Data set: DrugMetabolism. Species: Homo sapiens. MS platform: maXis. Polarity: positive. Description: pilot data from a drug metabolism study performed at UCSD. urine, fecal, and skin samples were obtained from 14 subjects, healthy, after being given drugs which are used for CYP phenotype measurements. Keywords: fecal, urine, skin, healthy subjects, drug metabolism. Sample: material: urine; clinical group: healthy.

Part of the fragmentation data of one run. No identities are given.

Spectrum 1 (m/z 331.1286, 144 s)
pico 149.0546 intens. 1000
pico 331.1274 intens. 678
pico 316.1089 intens. 130
pico 289.1046 intens. 127
pico 314.0685 intens. 127
pico 182.0517 intens. 108
pico 329.1880 intens. 99
pico 151.0778 intens. 96
pico 232.8958 intens. 96
pico 150.0721 intens. 87
pico 213.0858 intens. 87
pico 193.1183 intens. 77
pico 154.0757 intens. 74
pico 270.0514 intens. 74

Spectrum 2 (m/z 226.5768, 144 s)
pico 166.0654 intens. 1000
pico 123.0291 intens. 201
pico 120.0050 intens. 157
pico 121.0107 intens. 157
pico 150.0891 intens. 156
pico 168.0888 intens. 155
pico 122.0138 intens. 137
pico 182.0443 intens. 131
pico 136.0710 intens. 92
pico 151.0840 intens. 87
pico 152.9846 intens. 80
pico 165.0529 intens. 79
pico 120.0735 intens. 71
pico 181.0402 intens. 67

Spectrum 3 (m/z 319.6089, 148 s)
pico 285.1412 intens. 1000
pico 210.0133 intens. 653
pico 300.1641 intens. 604
pico 130.0437 intens. 402
pico 301.1723 intens. 273
pico 145.0564 intens. 271
pico 152.0837 intens. 268
pico 170.0230 intens. 227
pico 146.0634 intens. 219
pico 76.0309 intens. 199
pico 199.0700 intens. 194
pico 271.1629 intens. 186
pico 173.0922 intens. 158
pico 264.0186 intens. 158

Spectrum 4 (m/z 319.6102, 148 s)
pico 300.1646 intens. 1000
pico 285.1350 intens. 522
pico 130.0446 intens. 342
pico 210.0109 intens. 340
pico 257.1438 intens. 315
pico 152.0828 intens. 202
pico 301.1670 intens. 192
pico 145.0593 intens. 180
pico 131.0445 intens. 155
pico 311.0935 intens. 140
pico 165.0939 intens. 128
pico 152.1064 intens. 118
pico 287.1555 intens. 111
pico 299.1457 intens. 103

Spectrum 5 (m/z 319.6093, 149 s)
pico 130.0606 intens. 1000
pico 300.1672 intens. 959
pico 176.0629 intens. 459
pico 205.0027 intens. 267
pico 152.0881 intens. 253
pico 210.0118 intens. 253
pico 212.0006 intens. 253
pico 274.1011 intens. 247
pico 285.1410 intens. 219
pico 85.0909 intens. 192
pico 239.0697 intens. 192
pico 138.0586 intens. 185
pico 247.0444 intens. 185
pico 261.0904 intens. 185

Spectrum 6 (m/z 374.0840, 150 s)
pico 198.0493 intens. 1000
pico 374.0795 intens. 290
pico 149.0578 intens. 223
pico 222.9590 intens. 90
pico 328.9959 intens. 90
pico 180.0721 intens. 87
pico 199.0154 intens. 81
pico 123.0379 intens. 78
pico 213.0252 intens. 75
pico 265.0375 intens. 70
pico 307.9885 intens. 70
pico 248.0166 intens. 67
pico 197.1142 intens. 64
pico 216.0690 intens. 64

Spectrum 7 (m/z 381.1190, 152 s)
pico 205.0837 intens. 1000
pico 381.1158 intens. 553
pico 206.0919 intens. 169
pico 238.0222 intens. 80
pico 351.0268 intens. 78
pico 300.1658 intens. 73
pico 206.1534 intens. 69
pico 172.0337 intens. 67
pico 285.1418 intens. 67
pico 203.0827 intens. 62
pico 301.1157 intens. 62
pico 361.0073 intens. 60
pico 237.0243 intens. 56
pico 276.8460 intens. 51

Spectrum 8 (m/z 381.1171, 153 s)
pico 205.0830 intens. 1000
pico 381.1191 intens. 330
pico 212.9473 intens. 92
pico 258.8859 intens. 84
pico 347.1443 intens. 78
pico 204.0979 intens. 75
pico 336.1615 intens. 75
pico 236.9411 intens. 70
pico 241.1100 intens. 70
pico 206.0862 intens. 61
pico 266.1511 intens. 61
pico 111.0303 intens. 56
pico 163.0593 intens. 53
pico 370.4402 intens. 53

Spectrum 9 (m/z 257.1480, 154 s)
pico 130.0463 intens. 1000
pico 147.0729 intens. 673
pico 129.0614 intens. 338
pico 240.1248 intens. 269
pico 201.1206 intens. 161
pico 128.0974 intens. 130
pico 83.0782 intens. 106
pico 199.1078 intens. 97
pico 232.9869 intens. 93
pico 112.0773 intens. 64
pico 111.0731 intens. 60
pico 224.0482 intens. 60
pico 212.1227 intens. 57
pico 148.0774 intens. 51

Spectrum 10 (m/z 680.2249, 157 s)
pico 680.2261 intens. 1000
pico 365.1332 intens. 294
pico 300.1635 intens. 259
pico 301.1644 intens. 165
pico 337.0949 intens. 142
pico 285.1432 intens. 131
pico 165.1014 intens. 72
pico 286.1383 intens. 69
pico 149.0783 intens. 66
pico 407.1497 intens. 62
pico 152.0859 intens. 61
pico 299.1527 intens. 58
pico 488.8522 intens. 45
pico 532.0151 intens. 45

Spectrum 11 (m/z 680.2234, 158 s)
pico 680.2269 intens. 1000
pico 300.1718 intens. 454
pico 331.1269 intens. 244
pico 365.1295 intens. 238
pico 301.1682 intens. 213
pico 285.1404 intens. 156
pico 337.0970 intens. 133
pico 332.1349 intens. 127
pico 535.0626 intens. 108
pico 678.1203 intens. 108
pico 676.2692 intens. 98
pico 640.9642 intens. 92
pico 459.0997 intens. 89
pico 566.8473 intens. 89

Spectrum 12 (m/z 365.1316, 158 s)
pico 365.1359 intens. 1000
pico 169.1150 intens. 147
pico 213.0873 intens. 82
pico 193.0567 intens. 74
pico 338.9330 intens. 56
pico 187.0807 intens. 50
pico 207.0473 intens. 48
pico 359.2454 intens. 48
pico 154.9982 intens. 46
pico 319.1362 intens. 46
pico 149.0625 intens. 43
pico 212.9207 intens. 43
pico 284.8891 intens. 43
pico 151.1085 intens. 41

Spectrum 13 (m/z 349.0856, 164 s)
pico 198.0558 intens. 1000
pico 151.0941 intens. 662
pico 199.0597 intens. 236
pico 136.0700 intens. 208
pico 168.0982 intens. 180
pico 152.0896 intens. 173
pico 180.0438 intens. 167
pico 137.0739 intens. 65
pico 199.0091 intens. 50
pico 182.0493 intens. 45
pico 181.0457 intens. 36
pico 153.0907 intens. 35
pico 149.0494 intens. 34
pico 98.9808 intens. 28

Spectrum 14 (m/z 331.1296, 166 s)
pico 331.1291 intens. 1000
pico 149.0556 intens. 142
pico 316.1042 intens. 38
pico 272.1459 intens. 32
pico 273.1481 intens. 30
pico 150.0657 intens. 26
pico 298.1594 intens. 14
pico 329.1984 intens. 13
pico 283.1272 intens. 13
pico 159.1240 intens. 12
pico 151.0865 intens. 11
pico 167.0007 intens. 11
pico 257.9702 intens. 11
pico 260.9933 intens. 10

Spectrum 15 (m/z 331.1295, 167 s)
pico 331.1293 intens. 1000
pico 149.0560 intens. 115
pico 283.1240 intens. 46
pico 150.0602 intens. 38
pico 272.1475 intens. 29
pico 258.1291 intens. 26
pico 271.1449 intens. 23
pico 329.1143 intens. 21
pico 316.1090 intens. 17
pico 298.1500 intens. 16
pico 298.1669 intens. 16
pico 282.1151 intens. 15
pico 285.0955 intens. 15
pico 137.0640 intens. 12

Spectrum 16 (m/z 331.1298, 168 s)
pico 331.1298 intens. 1000
pico 149.0568 intens. 159
pico 272.1478 intens. 39
pico 283.1243 intens. 39
pico 150.0909 intens. 29
pico 316.0997 intens. 21
pico 255.1287 intens. 20
pico 120.0757 intens. 17
pico 295.1563 intens. 17
pico 298.1459 intens. 17
pico 258.1271 intens. 16
pico 297.1387 intens. 15
pico 97.0948 intens. 14
pico 303.9794 intens. 14

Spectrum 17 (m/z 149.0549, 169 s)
pico 149.0554 intens. 1000
pico 105.0251 intens. 136
pico 105.0438 intens. 87

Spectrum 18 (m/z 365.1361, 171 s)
pico 365.1363 intens. 1000
pico 152.0887 intens. 135
pico 168.1003 intens. 135
pico 184.0966 intens. 121
pico 150.0878 intens. 114
pico 122.0918 intens. 79
pico 107.0790 intens. 48
pico 345.0235 intens. 40
pico 166.0956 intens. 38
pico 168.0740 intens. 38
pico 198.0373 intens. 38
pico 313.9007 intens. 38
pico 135.0701 intens. 37
pico 214.0454 intens. 37

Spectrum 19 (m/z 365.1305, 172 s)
pico 365.1349 intens. 1000
pico 214.0504 intens. 109
pico 152.0855 intens. 105
pico 150.0835 intens. 75
pico 168.0948 intens. 46
pico 311.0458 intens. 38
pico 179.1340 intens. 32
pico 137.0603 intens. 30
pico 153.0967 intens. 30
pico 192.0991 intens. 29
pico 243.0950 intens. 29
pico 193.0848 intens. 28
pico 215.0515 intens. 28
pico 261.8969 intens. 28

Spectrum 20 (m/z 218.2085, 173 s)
pico 218.2081 intens. 1000
pico 197.0057 intens. 119
pico 105.0261 intens. 79
pico 200.2011 intens. 67
pico 88.0694 intens. 49
pico 195.0495 intens. 47
pico 178.9720 intens. 43
pico 178.9939 intens. 43
pico 176.9789 intens. 38
pico 165.9934 intens. 34
pico 215.8115 intens. 34
pico 154.9376 intens. 32
pico 213.9639 intens. 32

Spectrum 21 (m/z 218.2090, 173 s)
pico 218.2076 intens. 1000
pico 136.9266 intens. 90
pico 105.0273 intens. 75
pico 154.0112 intens. 63
pico 195.0436 intens. 56
pico 201.1986 intens. 47
pico 175.9732 intens. 45
pico 145.0574 intens. 39
pico 145.0941 intens. 34
pico 200.1979 intens. 34
pico 87.0373 intens. 31
pico 129.9825 intens. 27
pico 164.0353 intens. 26

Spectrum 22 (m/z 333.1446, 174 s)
pico 333.1474 intens. 1000
pico 182.0594 intens. 515
pico 331.1291 intens. 306
pico 149.0527 intens. 226
pico 151.0932 intens. 216
pico 152.0871 intens. 157
pico 150.0878 intens. 116
pico 168.0994 intens. 89
pico 300.1638 intens. 82
pico 120.0759 intens. 46
pico 109.0586 intens. 45
pico 301.1720 intens. 42
pico 151.1202 intens. 40
pico 135.1136 intens. 39

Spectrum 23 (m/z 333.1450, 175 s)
pico 333.1450 intens. 1000
pico 331.1297 intens. 385
pico 149.0556 intens. 369
pico 182.0615 intens. 175
pico 300.1657 intens. 108
pico 150.0862 intens. 100
pico 152.0845 intens. 89
pico 151.0954 intens. 62
pico 120.0739 intens. 52
pico 299.1486 intens. 33
pico 301.1633 intens. 32
pico 105.0263 intens. 29
pico 106.0328 intens. 27
pico 165.0223 intens. 27

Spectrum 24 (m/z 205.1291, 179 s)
pico 205.1278 intens. 1000
pico 178.1164 intens. 167
pico 196.1290 intens. 62
pico 144.0454 intens. 58
pico 105.0214 intens. 57
pico 164.0027 intens. 51
pico 84.9570 intens. 48
pico 181.0099 intens. 43
pico 159.1078 intens. 38
pico 83.0125 intens. 35
pico 182.0071 intens. 33
pico 163.0042 intens. 28
pico 161.0541 intens. 26

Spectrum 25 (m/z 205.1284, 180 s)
pico 205.1284 intens. 1000
pico 144.9875 intens. 178
pico 178.1176 intens. 114
pico 162.9985 intens. 92
pico 189.0110 intens. 59
pico 193.0719 intens. 55
pico 120.9709 intens. 51
pico 191.1274 intens. 51
pico 177.1258 intens. 40
pico 165.1185 intens. 38
pico 179.1208 intens. 31
pico 181.0126 intens. 29
pico 182.0119 intens. 29

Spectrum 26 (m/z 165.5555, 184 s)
pico 148.0686 intens. 1000
pico 138.0639 intens. 836
pico 103.0254 intens. 563
pico 162.0046 intens. 563
pico 154.0465 intens. 527
pico 155.0461 intens. 509
pico 125.9804 intens. 491
pico 126.0557 intens. 473
pico 112.0289 intens. 436
pico 146.0334 intens. 418
pico 135.0401 intens. 400
pico 156.0412 intens. 382
pico 139.0040 intens. 364
pico 143.9929 intens. 345

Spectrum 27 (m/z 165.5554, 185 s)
pico 137.0070 intens. 1000
pico 156.9342 intens. 833
pico 150.0078 intens. 800
pico 128.0506 intens. 633

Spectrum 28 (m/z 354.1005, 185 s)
pico 274.1428 intens. 1000
pico 354.1005 intens. 804
pico 189.0577 intens. 203
pico 275.1473 intens. 120
pico 265.0106 intens. 66
pico 269.0077 intens. 54
pico 172.0442 intens. 53
pico 220.0810 intens. 51
pico 259.9521 intens. 51
pico 336.7299 intens. 46
pico 267.9335 intens. 45
pico 310.9464 intens. 45
pico 312.9627 intens. 45
pico 320.7561 intens. 45

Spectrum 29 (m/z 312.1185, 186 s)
pico 312.1206 intens. 1000
pico 310.2012 intens. 491
pico 149.0573 intens. 254
pico 251.1252 intens. 79
pico 276.1434 intens. 62
pico 271.0945 intens. 57
pico 230.0664 intens. 50
pico 105.0243 intens. 39
pico 304.1116 intens. 39
pico 167.1115 intens. 38
pico 165.0874 intens. 35
pico 190.9773 intens. 33
pico 260.1164 intens. 33
pico 85.0205 intens. 32

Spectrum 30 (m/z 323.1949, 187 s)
pico 323.1962 intens. 1000
pico 287.2218 intens. 130
pico 213.1242 intens. 96
pico 227.1392 intens. 73
pico 195.1358 intens. 67
pico 229.0192 intens. 63
pico 282.9121 intens. 59
pico 203.0670 intens. 57
pico 298.1920 intens. 57
pico 270.0153 intens. 55
pico 193.9724 intens. 50
pico 265.1057 intens. 50
pico 281.9346 intens. 48
pico 216.1458 intens. 46

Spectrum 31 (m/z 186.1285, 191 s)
pico 163.1103 intens. 1000
pico 127.0866 intens. 231
pico 181.1186 intens. 206
pico 186.1312 intens. 192
pico 145.1008 intens. 122
pico 161.1127 intens. 68
pico 145.0405 intens. 65
pico 118.9918 intens. 63
pico 158.0119 intens. 63
pico 164.1153 intens. 56
pico 95.0107 intens. 54
pico 144.9795 intens. 54
pico 103.0476 intens. 51
pico 146.1058 intens. 51

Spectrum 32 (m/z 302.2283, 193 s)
pico 302.2318 intens. 1000
pico 243.1572 intens. 301
pico 85.0203 intens. 225
pico 187.1284 intens. 43
pico 259.0634 intens. 42
pico 220.9303 intens. 40
pico 87.0261 intens. 36
pico 288.9467 intens. 36
pico 86.0252 intens. 30
pico 212.9495 intens. 30
pico 300.2150 intens. 30
pico 141.1171 intens. 29
pico 262.1037 intens. 29
pico 252.9976 intens. 27

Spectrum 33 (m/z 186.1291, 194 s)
pico 163.1103 intens. 1000
pico 145.1007 intens. 246
pico 181.1232 intens. 174
pico 79.0129 intens. 159
pico 127.0847 intens. 104
pico 141.9575 intens. 84
pico 158.9309 intens. 84
pico 161.0989 intens. 81
pico 100.0727 intens. 72
pico 84.9534 intens. 70
pico 165.1126 intens. 67
pico 93.0322 intens. 64
pico 117.0616 intens. 64
pico 75.0210 intens. 61

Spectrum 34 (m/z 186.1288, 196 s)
pico 163.1124 intens. 1000
pico 127.0898 intens. 490
pico 186.1275 intens. 434
pico 145.1015 intens. 219
pico 181.1237 intens. 216
pico 75.0186 intens. 157
pico 164.1090 intens. 96
pico 168.9805 intens. 82
pico 164.1351 intens. 70
pico 171.1021 intens. 70
pico 162.9970 intens. 64
pico 144.9803 intens. 58
pico 149.9821 intens. 50
pico 103.0507 intens. 47

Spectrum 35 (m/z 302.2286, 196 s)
pico 302.2324 intens. 1000
pico 243.1590 intens. 282
pico 85.0219 intens. 145
pico 263.0320 intens. 60
pico 283.1317 intens. 55
pico 269.0525 intens. 37
pico 213.1300 intens. 32
pico 141.1187 intens. 31
pico 244.1619 intens. 31
pico 158.9887 intens. 29
pico 233.1248 intens. 27
pico 270.1102 intens. 27
pico 86.0249 intens. 26
pico 251.0060 intens. 24

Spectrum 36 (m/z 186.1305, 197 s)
pico 163.1117 intens. 1000
pico 99.0593 intens. 165
pico 89.0338 intens. 123
pico 145.0978 intens. 117
pico 181.9480 intens. 91
pico 87.9592 intens. 78
pico 145.0074 intens. 68
pico 163.9373 intens. 65
pico 120.0422 intens. 63
pico 107.0568 intens. 57
pico 143.9930 intens. 52
pico 162.0021 intens. 52
pico 153.0856 intens. 50
pico 162.9964 intens. 50

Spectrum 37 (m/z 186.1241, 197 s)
pico 163.1118 intens. 1000
pico 145.1007 intens. 326
pico 123.0700 intens. 129
pico 146.1030 intens. 102
pico 181.1180 intens. 95
pico 149.0899 intens. 92
pico 99.0598 intens. 68
pico 162.9946 intens. 68
pico 163.9359 intens. 68
pico 127.0867 intens. 49

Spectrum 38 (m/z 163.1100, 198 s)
pico 140.0552 intens. 1000
pico 127.0909 intens. 562
pico 151.0637 intens. 521
pico 137.0575 intens. 312
pico 113.9561 intens. 281
pico 105.0253 intens. 208
pico 146.1103 intens. 198
pico 160.0696 intens. 188

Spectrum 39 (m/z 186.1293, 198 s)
pico 163.1122 intens. 1000
pico 145.0992 intens. 224
pico 181.1193 intens. 158
pico 182.1244 intens. 121
pico 161.0887 intens. 113
pico 127.0906 intens. 108
pico 127.0660 intens. 97
pico 143.0975 intens. 97
pico 107.0472 intens. 87
pico 125.9816 intens. 82
pico 144.9954 intens. 79
pico 164.1102 intens. 76
pico 93.0313 intens. 74
pico 179.9410 intens. 71

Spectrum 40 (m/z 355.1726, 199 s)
pico 355.1724 intens. 1000
pico 199.0195 intens. 338
pico 162.9969 intens. 246
pico 136.9990 intens. 105
pico 279.0331 intens. 98
pico 347.6886 intens. 98
pico 181.0096 intens. 95
pico 286.9852 intens. 92
pico 146.0965 intens. 85
pico 237.1424 intens. 85
pico 219.1364 intens. 82
pico 335.0508 intens. 79
pico 239.1250 intens. 75
pico 253.0132 intens. 75

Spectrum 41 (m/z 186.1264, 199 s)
pico 163.1108 intens. 1000
pico 145.0990 intens. 390
pico 181.1198 intens. 248
pico 127.0904 intens. 230
pico 186.1290 intens. 167
pico 75.0184 intens. 148
pico 163.1536 intens. 123
pico 84.9518 intens. 97
pico 93.0281 intens. 94
pico 133.0589 intens. 94
pico 143.0824 intens. 88
pico 99.0571 intens. 76
pico 163.9442 intens. 72
pico 141.9517 intens. 69

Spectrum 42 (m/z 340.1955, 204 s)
pico 338.1091 intens. 1000
pico 338.2328 intens. 307
pico 163.0711 intens. 122
pico 219.1527 intens. 111
pico 200.9456 intens. 87
pico 287.0221 intens. 84
pico 256.8654 intens. 76
pico 149.0581 intens. 73
pico 320.0970 intens. 73
pico 135.1107 intens. 65
pico 338.3610 intens. 65
pico 249.1041 intens. 60
pico 105.0279 intens. 46
pico 283.1072 intens. 46

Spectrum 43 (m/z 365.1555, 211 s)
pico 243.0981 intens. 1000
pico 171.0531 intens. 805
pico 220.9200 intens. 739
pico 343.3650 intens. 609
pico 300.8897 intens. 587
pico 306.8694 intens. 544
pico 246.8580 intens. 522
pico 323.9937 intens. 435
pico 333.1670 intens. 435
pico 201.0032 intens. 413
pico 290.8816 intens. 413
pico 244.0879 intens. 391
pico 264.9320 intens. 391

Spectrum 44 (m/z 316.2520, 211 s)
pico 149.0559 intens. 1000
pico 150.0574 intens. 116
pico 316.2532 intens. 112
pico 257.0278 intens. 94
pico 94.0233 intens. 64
pico 76.9986 intens. 58
pico 105.0239 intens. 56
pico 196.9874 intens. 56
pico 266.0356 intens. 56
pico 149.0174 intens. 54
pico 286.1931 intens. 52
pico 196.9216 intens. 43
pico 245.9635 intens. 41
pico 214.9935 intens. 34

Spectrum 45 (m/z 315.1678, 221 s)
pico 149.0554 intens. 1000
pico 105.0266 intens. 244
pico 150.0577 intens. 175
pico 271.1742 intens. 126
pico 136.9522 intens. 115
pico 230.0101 intens. 104
pico 163.0021 intens. 88
pico 313.3908 intens. 85
pico 255.1092 intens. 74
pico 232.9832 intens. 68
pico 216.8840 intens. 66
pico 231.1228 intens. 66
pico 274.9841 intens. 63
pico 292.9576 intens. 60

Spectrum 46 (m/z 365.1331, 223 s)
pico 365.1354 intens. 1000
pico 100.9451 intens. 123
pico 184.0746 intens. 111
pico 293.0507 intens. 93
pico 323.0222 intens. 87
pico 205.0643 intens. 84
pico 332.0304 intens. 84
pico 170.9823 intens. 81
pico 250.9822 intens. 78
pico 354.0204 intens. 78
pico 276.0887 intens. 72
pico 248.0660 intens. 63
pico 295.0946 intens. 63
pico 321.1190 intens. 60

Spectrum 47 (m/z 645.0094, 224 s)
pico 527.0425 intens. 1000
pico 493.5484 intens. 800
pico 451.1074 intens. 778
pico 489.7935 intens. 711
pico 392.3760 intens. 689
pico 260.1242 intens. 622
pico 603.9744 intens. 600
pico 333.0297 intens. 578
pico 598.9082 intens. 578
pico 558.8514 intens. 555
pico 231.0400 intens. 533
pico 319.0914 intens. 533
pico 528.8008 intens. 511
pico 149.0618 intens. 489

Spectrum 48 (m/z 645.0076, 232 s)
pico 178.9241 intens. 1000
pico 515.1273 intens. 868
pico 337.9556 intens. 816
pico 587.0491 intens. 816
pico 412.7866 intens. 790
pico 190.9619 intens. 684
pico 621.1036 intens. 684
pico 604.9319 intens. 658
pico 250.8777 intens. 605
pico 418.7509 intens. 579
pico 497.2977 intens. 579
pico 603.0511 intens. 579
pico 300.9986 intens. 553
pico 272.0148 intens. 526

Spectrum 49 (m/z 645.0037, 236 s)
pico 524.0009 intens. 1000
pico 165.0040 intens. 976
pico 641.6273 intens. 902
pico 193.9932 intens. 854
pico 433.0753 intens. 805
pico 642.0200 intens. 805
pico 524.9065 intens. 781
pico 500.8055 intens. 756
pico 480.7442 intens. 707
pico 540.0383 intens. 634
pico 630.1169 intens. 634
pico 585.9987 intens. 585
pico 439.0209 intens. 537
pico 525.9239 intens. 488

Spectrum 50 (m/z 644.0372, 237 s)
pico 590.0312 intens. 1000
pico 602.0165 intens. 943
pico 500.0153 intens. 914
pico 286.0468 intens. 886
pico 388.8292 intens. 800
pico 577.0428 intens. 800
pico 339.9295 intens. 772
pico 346.8688 intens. 743
pico 362.9842 intens. 743
pico 421.2522 intens. 743
pico 373.0779 intens. 686
pico 492.7794 intens. 686
pico 348.8195 intens. 657
pico 485.0683 intens. 657

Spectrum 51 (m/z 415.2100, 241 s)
pico 119.0803 intens. 1000
pico 120.0827 intens. 196
pico 147.0591 intens. 131
pico 271.0381 intens. 82
pico 185.1311 intens. 77
pico 357.0360 intens. 74
pico 80.9436 intens. 71
pico 332.0917 intens. 68
pico 81.0284 intens. 65
pico 284.9508 intens. 65
pico 136.9186 intens. 60
pico 356.7784 intens. 54
pico 371.8976 intens. 54
pico 260.0897 intens. 51

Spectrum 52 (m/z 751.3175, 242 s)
pico 437.1927 intens. 1000
pico 438.1954 intens. 361
pico 296.8815 intens. 102
pico 337.0988 intens. 90
pico 501.1682 intens. 87
pico 195.9659 intens. 84
pico 439.0528 intens. 81
pico 623.7370 intens. 78
pico 83.0172 intens. 72
pico 308.8947 intens. 72
pico 140.9913 intens. 69
pico 514.0036 intens. 69
pico 317.1752 intens. 66
pico 605.9481 intens. 66

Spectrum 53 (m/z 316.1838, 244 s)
pico 149.0548 intens. 1000
pico 105.0272 intens. 123
pico 316.1864 intens. 104
pico 194.9605 intens. 88
pico 165.1196 intens. 77
pico 255.9881 intens. 75
pico 150.0549 intens. 69
pico 215.0249 intens. 64
pico 96.0476 intens. 53
pico 163.0029 intens. 53
pico 125.0377 intens. 51
pico 214.0082 intens. 51
pico 274.9232 intens. 51
pico 183.0187 intens. 48

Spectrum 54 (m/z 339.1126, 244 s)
pico 337.1044 intens. 1000
pico 339.1142 intens. 123
pico 288.7053 intens. 26
pico 336.0971 intens. 21
pico 293.0434 intens. 18
pico 258.9902 intens. 17
pico 298.9978 intens. 15
pico 280.9402 intens. 14

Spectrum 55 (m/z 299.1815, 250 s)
pico 299.1811 intens. 1000
pico 253.1798 intens. 114
pico 195.1375 intens. 97
pico 274.9436 intens. 83
pico 204.9886 intens. 80
pico 267.9663 intens. 66
pico 267.1183 intens. 60
pico 291.9500 intens. 60

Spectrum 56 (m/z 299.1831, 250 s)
pico 299.1827 intens. 1000
pico 250.9201 intens. 75
pico 253.1711 intens. 68
pico 297.2460 intens. 65
pico 257.2475 intens. 60
pico 147.0028 intens. 58
pico 284.9461 intens. 58
pico 234.9677 intens. 39

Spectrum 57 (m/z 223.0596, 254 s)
pico 223.0630 intens. 1000
pico 180.1243 intens. 631
pico 123.1135 intens. 569
pico 207.0274 intens. 554
pico 83.0076 intens. 385
pico 155.9685 intens. 385
pico 177.0299 intens. 354
pico 209.0203 intens. 354
pico 182.9557 intens. 308
pico 190.9980 intens. 246

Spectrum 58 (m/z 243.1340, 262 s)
pico 243.1352 intens. 1000
pico 233.0366 intens. 51
pico 137.0898 intens. 41
pico 188.9098 intens. 33

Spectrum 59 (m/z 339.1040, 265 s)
pico 337.1025 intens. 1000
pico 216.8603 intens. 47
pico 287.1140 intens. 30
pico 298.9816 intens. 28
pico 163.0746 intens. 25
pico 337.1652 intens. 25
pico 236.9513 intens. 23
pico 281.9350 intens. 23
pico 316.0984 intens. 23
pico 254.8371 intens. 18

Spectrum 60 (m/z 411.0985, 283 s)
pico 411.0928 intens. 1000
pico 336.1863 intens. 93
pico 350.2742 intens. 93
pico 309.8774 intens. 70
pico 333.0244 intens. 67
pico 177.0979 intens. 63
pico 218.0082 intens. 63
pico 252.8888 intens. 60
pico 111.1099 intens. 58
pico 255.0973 intens. 56
pico 189.8943 intens. 53
pico 299.1267 intens. 44
pico 370.1172 intens. 44
pico 409.0435 intens. 44

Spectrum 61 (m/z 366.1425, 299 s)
pico 309.0901 intens. 1000
pico 177.0236 intens. 960
pico 305.0462 intens. 920
pico 320.9844 intens. 920
pico 214.0793 intens. 880
pico 254.8915 intens. 840
pico 336.8922 intens. 840
pico 243.0948 intens. 680
pico 307.1727 intens. 680

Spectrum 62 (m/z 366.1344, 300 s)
pico 366.1371 intens. 1000
pico 338.2275 intens. 302
pico 213.0060 intens. 291
pico 293.1040 intens. 291
pico 303.8607 intens. 256
pico 187.1039 intens. 233
pico 305.1980 intens. 233
pico 194.8382 intens. 221
pico 288.1642 intens. 221

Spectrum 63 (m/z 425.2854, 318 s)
pico 425.2856 intens. 1000
pico 366.1417 intens. 98
pico 285.1535 intens. 88
pico 82.9369 intens. 81
pico 151.0426 intens. 78
pico 146.9357 intens. 75
pico 142.9450 intens. 72
pico 333.0763 intens. 68
pico 142.9308 intens. 65
pico 410.0509 intens. 65
pico 213.0545 intens. 59
pico 232.8960 intens. 59

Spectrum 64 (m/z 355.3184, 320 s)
pico 331.3017 intens. 1000
pico 332.3037 intens. 343
pico 355.3191 intens. 262
pico 313.2978 intens. 217
pico 95.0114 intens. 152
pico 99.0610 intens. 128
pico 295.2848 intens. 95
pico 117.0686 intens. 72
pico 95.0818 intens. 67
pico 333.3112 intens. 63
pico 112.0584 intens. 56
pico 121.0751 intens. 54
pico 195.2129 intens. 52
pico 313.2566 intens. 52

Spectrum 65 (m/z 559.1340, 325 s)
pico 559.1329 intens. 1000
pico 357.0611 intens. 87
pico 287.0272 intens. 63
pico 337.1104 intens. 62
pico 300.0937 intens. 48
pico 399.0816 intens. 41
pico 499.1761 intens. 41
pico 223.0665 intens. 39
pico 371.0881 intens. 39
pico 556.1402 intens. 38
pico 301.0498 intens. 34
pico 226.0749 intens. 33
pico 557.3036 intens. 31
pico 182.9367 intens. 29

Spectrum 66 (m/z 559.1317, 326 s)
pico 559.1309 intens. 1000
pico 373.0979 intens. 73
pico 357.0675 intens. 34
pico 371.0967 intens. 33
pico 372.0942 intens. 31
pico 226.0390 intens. 26
pico 355.0760 intens. 22
pico 356.0694 intens. 21
pico 299.0807 intens. 18
pico 301.0564 intens. 18
pico 298.0783 intens. 17
pico 223.0583 intens. 15
pico 376.1006 intens. 15
pico 359.0570 intens. 14

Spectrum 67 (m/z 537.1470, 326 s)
pico 371.0990 intens. 1000
pico 355.0670 intens. 842
pico 223.0575 intens. 712
pico 357.0669 intens. 431
pico 299.0611 intens. 360
pico 356.0735 intens. 312
pico 266.9978 intens. 277
pico 285.0081 intens. 267
pico 372.0991 intens. 247
pico 373.1015 intens. 247
pico 225.0366 intens. 140
pico 230.9865 intens. 137
pico 281.0529 intens. 134
pico 355.0338 intens. 116

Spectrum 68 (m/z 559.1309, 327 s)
pico 559.1308 intens. 1000
pico 225.0582 intens. 57
pico 181.1479 intens. 30
pico 375.1017 intens. 26
pico 371.0043 intens. 25
pico 125.0267 intens. 24
pico 299.0381 intens. 23
pico 301.0609 intens. 23
pico 302.0238 intens. 23
pico 356.0760 intens. 23
pico 287.0064 intens. 22
pico 373.0940 intens. 22
pico 372.0984 intens. 21
pico 447.1167 intens. 21

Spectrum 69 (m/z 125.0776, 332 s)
pico 83.0528 intens. 1000
pico 115.9605 intens. 940
pico 117.0379 intens. 250

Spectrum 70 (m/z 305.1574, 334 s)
pico 305.1551 intens. 1000
pico 80.9401 intens. 106
pico 298.9152 intens. 87
pico 280.9026 intens. 75
pico 247.0939 intens. 73
pico 303.1206 intens. 67
pico 299.8940 intens. 61
pico 252.8804 intens. 59
pico 282.9121 intens. 59
pico 234.8727 intens. 53
pico 273.9099 intens. 53
pico 221.8875 intens. 50
pico 138.9044 intens. 47

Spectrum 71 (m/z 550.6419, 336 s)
pico 350.9895 intens. 1000
pico 181.9590 intens. 921
pico 298.3415 intens. 789
pico 136.0118 intens. 710
pico 280.8887 intens. 710
pico 527.0427 intens. 710
pico 547.4835 intens. 605
pico 207.1390 intens. 579
pico 484.4995 intens. 579
pico 181.0817 intens. 553
pico 297.0904 intens. 553
pico 332.1171 intens. 553
pico 530.7495 intens. 553
pico 512.3104 intens. 526

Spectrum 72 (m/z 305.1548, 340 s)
pico 305.1570 intens. 1000
pico 303.1441 intens. 168
pico 263.0753 intens. 111
pico 192.8657 intens. 84
pico 193.8760 intens. 77
pico 259.1706 intens. 74
pico 275.9375 intens. 74
pico 280.9001 intens. 71
pico 194.9572 intens. 67
pico 207.8770 intens. 67
pico 267.8874 intens. 67
pico 267.0556 intens. 54
pico 282.8757 intens. 54
pico 303.1787 intens. 54

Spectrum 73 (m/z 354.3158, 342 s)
pico 331.3002 intens. 1000
pico 354.3189 intens. 604
pico 332.3052 intens. 394
pico 295.2807 intens. 193
pico 117.0672 intens. 135
pico 75.0205 intens. 125
pico 349.3147 intens. 105
pico 99.0370 intens. 103
pico 313.2881 intens. 83
pico 123.0480 intens. 78
pico 80.9417 intens. 73
pico 163.1100 intens. 73
pico 301.2751 intens. 73
pico 100.0563 intens. 68

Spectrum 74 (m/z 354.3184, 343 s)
pico 331.3031 intens. 1000
pico 313.2888 intens. 422
pico 354.3227 intens. 365
pico 332.3010 intens. 314
pico 295.2844 intens. 253
pico 131.0882 intens. 189
pico 147.0785 intens. 169
pico 76.0242 intens. 139
pico 97.0948 intens. 132
pico 349.3158 intens. 115
pico 176.9869 intens. 98
pico 76.9931 intens. 95
pico 117.0657 intens. 95
pico 264.2500 intens. 88

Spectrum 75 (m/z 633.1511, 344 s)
pico 633.1525 intens. 1000
pico 373.1037 intens. 194
pico 357.0641 intens. 141
pico 371.1033 intens. 81
pico 225.0578 intens. 57
pico 372.1001 intens. 51
pico 595.2137 intens. 48
pico 356.0792 intens. 47
pico 209.0814 intens. 44
pico 298.0867 intens. 37
pico 360.0285 intens. 37
pico 585.9799 intens. 36
pico 301.9836 intens. 35
pico 631.1740 intens. 35

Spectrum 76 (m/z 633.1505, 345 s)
pico 633.1501 intens. 1000
pico 373.0952 intens. 81
pico 357.0699 intens. 78
pico 372.1025 intens. 62
pico 223.0630 intens. 50
pico 371.1098 intens. 37
pico 374.0979 intens. 37
pico 356.0715 intens. 37
pico 224.0661 intens. 35
pico 299.0828 intens. 28
pico 225.0557 intens. 25
pico 447.1246 intens. 25
pico 226.0428 intens. 24
pico 288.0100 intens. 20

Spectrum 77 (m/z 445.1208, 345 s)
pico 359.0317 intens. 1000
pico 429.0840 intens. 193
pico 342.0178 intens. 161
pico 149.0405 intens. 144
pico 360.0355 intens. 144
pico 402.9648 intens. 134
pico 183.1195 intens. 111
pico 225.0612 intens. 111
pico 442.4161 intens. 98
pico 430.1044 intens. 95
pico 149.1203 intens. 92
pico 167.0493 intens. 92
pico 324.9780 intens. 85
pico 262.8687 intens. 82

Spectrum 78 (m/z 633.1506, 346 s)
pico 633.1512 intens. 1000
pico 373.0979 intens. 119
pico 355.0745 intens. 96
pico 372.1004 intens. 87
pico 371.0995 intens. 81
pico 356.0716 intens. 78
pico 374.0960 intens. 77
pico 223.0623 intens. 74
pico 357.0677 intens. 64
pico 447.1217 intens. 55
pico 227.0397 intens. 52
pico 225.0561 intens. 39
pico 337.1075 intens. 36
pico 158.9809 intens. 25

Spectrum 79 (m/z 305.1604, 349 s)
pico 217.8808 intens. 1000
pico 280.9001 intens. 975
pico 233.9067 intens. 725
pico 136.0528 intens. 700
pico 303.1248 intens. 650
pico 250.8958 intens. 625
pico 207.0125 intens. 575
pico 282.9150 intens. 575
pico 302.9819 intens. 500
pico 303.2281 intens. 400

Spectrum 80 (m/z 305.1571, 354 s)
pico 305.1526 intens. 1000
pico 280.9007 intens. 246
pico 303.1284 intens. 93
pico 289.1845 intens. 88
pico 83.0809 intens. 82
pico 209.8948 intens. 79
pico 144.9747 intens. 71
pico 234.9025 intens. 68
pico 244.9124 intens. 65
pico 252.9053 intens. 65
pico 281.9008 intens. 62
pico 303.2379 intens. 59
pico 275.1168 intens. 56
pico 210.8835 intens. 51

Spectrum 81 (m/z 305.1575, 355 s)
pico 305.1582 intens. 1000
pico 280.9005 intens. 141
pico 303.1463 intens. 62
pico 255.2601 intens. 47
pico 263.0438 intens. 45

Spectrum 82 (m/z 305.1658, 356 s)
pico 280.9062 intens. 1000
pico 282.9021 intens. 786
pico 262.8899 intens. 506
pico 168.9930 intens. 472
pico 264.8842 intens. 438
pico 303.1443 intens. 348
pico 224.1030 intens. 315
pico 234.8931 intens. 303
pico 254.9043 intens. 281
pico 207.9206 intens. 270
pico 260.8531 intens. 258
pico 252.8878 intens. 225
pico 276.0768 intens. 225
pico 284.8930 intens. 225

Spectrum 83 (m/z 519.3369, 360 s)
pico 459.3038 intens. 1000
pico 403.2417 intens. 581
pico 347.1799 intens. 559
pico 460.3002 intens. 279
pico 291.1192 intens. 267
pico 481.2978 intens. 130
pico 459.2518 intens. 114
pico 299.0731 intens. 108
pico 400.4395 intens. 102
pico 403.9330 intens. 95
pico 481.8207 intens. 83
pico 194.0915 intens. 76
pico 231.8728 intens. 76
pico 404.2303 intens. 76

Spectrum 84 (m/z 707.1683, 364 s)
pico 707.1685 intens. 1000
pico 372.0995 intens. 122
pico 446.1180 intens. 87
pico 356.0656 intens. 78
pico 355.0785 intens. 69
pico 359.0228 intens. 63
pico 373.1011 intens. 58
pico 227.0385 intens. 57
pico 371.1093 intens. 54
pico 167.0548 intens. 49
pico 223.0610 intens. 44
pico 431.0760 intens. 42
pico 447.1281 intens. 42
pico 208.0274 intens. 37

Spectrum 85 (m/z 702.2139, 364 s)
pico 371.1031 intens. 1000
pico 355.0721 intens. 693
pico 223.0612 intens. 609
pico 372.1066 intens. 469
pico 429.0916 intens. 468
pico 445.1208 intens. 365
pico 299.0630 intens. 356
pico 373.0927 intens. 287
pico 297.0811 intens. 269
pico 356.0681 intens. 250
pico 359.0310 intens. 218
pico 225.0365 intens. 204
pico 357.0706 intens. 181
pico 430.0832 intens. 175

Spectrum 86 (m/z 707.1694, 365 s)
pico 707.1707 intens. 1000
pico 357.0636 intens. 69
pico 371.0992 intens. 62
pico 356.0664 intens. 54
pico 445.1191 intens. 42
pico 359.0232 intens. 41
pico 431.0870 intens. 40
pico 432.0885 intens. 40
pico 372.1012 intens. 38
pico 373.0927 intens. 37
pico 355.0694 intens. 36
pico 374.1035 intens. 36
pico 223.0646 intens. 32
pico 225.0460 intens. 32

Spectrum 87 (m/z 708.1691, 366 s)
pico 708.1694 intens. 1000
pico 431.0933 intens. 114
pico 358.0724 intens. 109
pico 365.1337 intens. 100
pico 372.1042 intens. 100
pico 662.9838 intens. 94
pico 374.0843 intens. 89
pico 447.1248 intens. 77
pico 371.1164 intens. 71
pico 446.1088 intens. 71
pico 693.6003 intens. 71
pico 360.0355 intens. 66
pico 269.9627 intens. 63
pico 503.1032 intens. 63

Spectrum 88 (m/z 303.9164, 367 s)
pico 262.8930 intens. 1000
pico 280.8965 intens. 863
pico 302.1636 intens. 373
pico 282.9037 intens. 363
pico 234.8920 intens. 333
pico 254.9635 intens. 314
pico 298.9071 intens. 294
pico 149.0858 intens. 245
pico 263.8948 intens. 235
pico 233.8990 intens. 225
pico 193.8694 intens. 216
pico 254.9077 intens. 196
pico 191.9036 intens. 186
pico 244.8875 intens. 186

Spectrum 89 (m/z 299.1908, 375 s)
pico 288.1611 intens. 1000
pico 262.0207 intens. 974
pico 243.0338 intens. 769
pico 172.0693 intens. 743
pico 100.0682 intens. 718
pico 283.1663 intens. 667
pico 157.0959 intens. 641
pico 258.9089 intens. 615
pico 218.8664 intens. 590
pico 258.0058 intens. 564
pico 252.9055 intens. 487
pico 257.9052 intens. 461
pico 214.9899 intens. 436
pico 232.8956 intens. 410

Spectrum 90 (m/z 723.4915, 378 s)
pico 663.4608 intens. 1000
pico 607.3931 intens. 461
pico 664.4595 intens. 406
pico 685.4376 intens. 354
pico 495.2659 intens. 322
pico 551.3240 intens. 214
pico 686.4422 intens. 206
pico 665.4589 intens. 194
pico 360.9764 intens. 110
pico 363.1850 intens. 107
pico 609.3947 intens. 107
pico 608.3905 intens. 93
pico 353.1742 intens. 90
pico 639.7765 intens. 84

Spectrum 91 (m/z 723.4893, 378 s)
pico 663.4581 intens. 1000
pico 664.4553 intens. 510
pico 685.4334 intens. 329
pico 607.3899 intens. 324
pico 495.2656 intens. 184
pico 439.2070 intens. 177
pico 551.3237 intens. 170
pico 552.3296 intens. 138
pico 608.3933 intens. 127
pico 665.4794 intens. 81
pico 496.2608 intens. 68
pico 618.0571 intens. 54
pico 364.2635 intens. 52
pico 686.4556 intens. 49
